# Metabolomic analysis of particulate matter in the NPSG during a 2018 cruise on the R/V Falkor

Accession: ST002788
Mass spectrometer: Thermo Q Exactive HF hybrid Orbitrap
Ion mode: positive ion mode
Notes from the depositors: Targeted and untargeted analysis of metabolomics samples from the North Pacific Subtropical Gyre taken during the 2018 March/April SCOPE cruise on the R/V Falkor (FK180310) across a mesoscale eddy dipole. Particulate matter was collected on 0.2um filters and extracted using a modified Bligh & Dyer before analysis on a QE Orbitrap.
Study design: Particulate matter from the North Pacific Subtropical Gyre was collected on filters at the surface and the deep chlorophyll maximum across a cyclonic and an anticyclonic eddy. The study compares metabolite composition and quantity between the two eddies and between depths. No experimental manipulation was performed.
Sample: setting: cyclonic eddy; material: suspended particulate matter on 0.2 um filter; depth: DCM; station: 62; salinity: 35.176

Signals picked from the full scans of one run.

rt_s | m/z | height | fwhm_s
858 | 330.191 | 3.2e4 | 8
858 | 357.191 | 3.0e4 | 17
859 | 363.961 | 4.0e4 | 37
860 | 165.064 | 3.4e4 | 38
861 | 376.197 | 3.0e4 | 11
862 | 183.138 | 5.3e4 | 488
862 | 286.001 | 3.2e4 | 15
862 | 110.105 | 3.2e4 | 21
862 | 218.103 | 3.1e4 | 12
862 | 153.102 | 3.1e4 | 15
862 | 337.205 | 2.9e4 | 9
863 | 289.165 | 3.0e4 | 27
865 | 222.149 | 3.8e4 | 9
865 | 327.181 | 3.8e4 | 26
865 | 227.092 | 3.2e4 | 10
866 | 122.105 | 2.8e4 | 7
867 | 280.176 | 4.7e4 | 226
867 | 117.103 | 3.2e4 | 5
868 | 83.086 | 3.7e4 | 55
868 | 130.159 | 5.2e4 | 342
868 | 138.028 | 3.5e4 | 6
868 | 226.022 | 2.7e4 | 22
871 | 335.190 | 3.5e4 | 27
871 | 243.207 | 2.7e4 | 14
872 | 294.191 | 6.3e4 | 292
872 | 334.223 | 5.2e4 | 232
872 | 133.097 | 4.4e4 | 26
872 | 297.170 | 4.1e4 | 100
872 | 360.202 | 3.8e4 | 118
872 | 173.993 | 3.6e4 | 22
872 | 410.239 | 3.3e4 | 19
872 | 337.205 | 3.0e4 | 9
872 | 169.159 | 2.8e4 | 7
873 | 284.295 | 3.7e4 | 29
874 | 103.051 | 3.2e4 | 13
875 | 286.165 | 2.8e4 | 15
876 | 157.123 | 3.2e4 | 29
876 | 88.040 | 2.9e4 | 11
877 | 325.202 | 4.7e4 | 62
877 | 240.023 | 3.2e4 | 10
877 | 225.980 | 3.1e4 | 11
877 | 226.108 | 2.9e4 | 7
877 | 228.160 | 2.8e4 | 10
877 | 260.988 | 2.8e4 | 13
878 | 378.249 | 3.5e4 | 41
878 | 273.170 | 2.8e4 | 6
878 | 314.998 | 2.8e4 | 4
879 | 165.071 | 1.9e5 | 371
879 | 390.249 | 4.1e4 | 88
879 | 167.013 | 3.9e4 | 56
879 | 290.269 | 3.8e4 | 14
879 | 138.028 | 3.7e4 | 93
879 | 221.118 | 3.6e4 | 28
879 | 98.097 | 3.6e4 | 56
879 | 329.196 | 2.9e4 | 17
879 | 346.186 | 2.9e4 | 16
880 | 335.190 | 3.4e4 | 4
880 | 331.176 | 3.3e4 | 8
881 | 200.042 | 3.4e4 | 37
882 | 279.159 | 3.8e4 | 33
882 | 145.935 | 3.2e4 | 15
883 | 226.977 | 4.9e4 | 84
883 | 152.082 | 4.1e4 | 93
884 | 101.071 | 2.0e5 | 4
884 | 89.072 | 1.7e5 | 4
884 | 103.087 | 1.6e5 | 4
884 | 215.165 | 1.3e5 | 473
884 | 126.103 | 1.2e5 | 4
884 | 127.087 | 1.1e5 | 21
884 | 111.056 | 1.1e5 | 318
884 | 102.067 | 1.0e5 | 5
884 | 140.082 | 8.0e4 | 6
884 | 131.082 | 7.4e4 | 8
884 | 103.051 | 6.3e4 | 8
884 | 139.087 | 4.8e4 | 80
884 | 232.191 | 4.7e4 | 254
884 | 240.957 | 4.6e4 | 72
884 | 165.114 | 4.3e4 | 34
884 | 366.213 | 3.9e4 | 126
884 | 138.100 | 3.9e4 | 63
884 | 285.134 | 3.7e4 | 29
884 | 84.045 | 3.7e4 | 49
884 | 220.155 | 3.5e4 | 8
885 | 227.212 | 4.1e4 | 199
885 | 360.238 | 3.9e4 | 81
885 | 224.128 | 3.7e4 | 18
885 | 237.112 | 3.2e4 | 23
885 | 374.218 | 4.0e4 | 162
887 | 324.202 | 8.6e4 | 223
887 | 420.260 | 5.0e4 | 141
887 | 143.055 | 3.5e4 | 54
887 | 308.207 | 3.4e4 | 46
887 | 226.144 | 3.0e4 | 6
887 | 272.186 | 2.9e4 | 24
887 | 282.970 | 9.3e4 | 121
887 | 341.104 | 5.5e4 | 246
887 | 199.181 | 3.5e4 | 201
887 | 272.150 | 3.3e4 | 14
887 | 198.009 | 3.1e4 | 9
887 | 183.113 | 2.9e4 | 12
